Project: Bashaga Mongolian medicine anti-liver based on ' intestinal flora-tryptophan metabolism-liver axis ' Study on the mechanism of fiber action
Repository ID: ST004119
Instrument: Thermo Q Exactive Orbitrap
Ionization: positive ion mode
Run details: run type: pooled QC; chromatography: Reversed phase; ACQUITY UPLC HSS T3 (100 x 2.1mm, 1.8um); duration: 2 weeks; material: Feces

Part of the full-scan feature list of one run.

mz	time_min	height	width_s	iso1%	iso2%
312.1450	2.56	8.0e5	13	-	-
270.1339	2.56	7.7e5	10	-	-
284.1609	2.56	7.6e5	19	-	-
207.1132	2.56	7.6e5	19	-	-
296.1609	2.56	7.4e5	21	-	-
265.1187	2.56	6.9e5	25	-	-
300.1558	2.56	6.8e5	19	-	-
153.0661	2.56	6.6e5	8	-	-
129.1026	2.56	6.5e5	21	-	-
210.0765	2.56	6.3e5	19	-	-
216.1598	2.56	6.2e5	8	-	-
341.1713	2.56	6.0e5	38	-	-
208.0972	2.56	6.0e5	21	-	-
278.1504	2.56	5.8e5	10	-	-
258.1453	2.56	5.8e5	17	-	-
436.1838	2.56	5.8e5	8	-	-
185.1289	2.56	5.8e5	27	-	-
285.1560	2.56	5.7e5	19	-	-
151.0617	2.56	5.7e5	8	-	-
268.1295	2.56	5.3e5	21	-	-
294.1548	2.56	5.2e5	17	-	-
255.0979	2.56	5.1e5	17	-	-
328.1507	2.56	5.1e5	14	-	-
301.1402	2.56	5.1e5	23	-	-
118.0868	2.56	4.9e5	25	-	-
339.1555	2.56	4.9e5	29	-	-
299.1245	2.56	4.7e5	25	-	-
348.1765	2.56	4.6e5	19	-	-
284.1247	2.56	4.5e5	19	-	-
285.1086	2.56	4.5e5	15	-	-
216.0871	2.56	4.4e5	19	-	-
298.1400	2.56	4.4e5	21	-	-
330.1661	2.56	4.4e5	21	-	-
228.0870	2.56	4.3e5	29	-	-
218.1027	2.56	4.1e5	31	-	-
168.1022	2.56	4.0e5	23	-	-
251.1029	2.56	3.5e5	30	-	-
149.1077	2.56	3.4e5	12	-	-
237.0874	2.56	3.3e5	13	-	-
399.1767	2.56	3.1e5	10	-	-
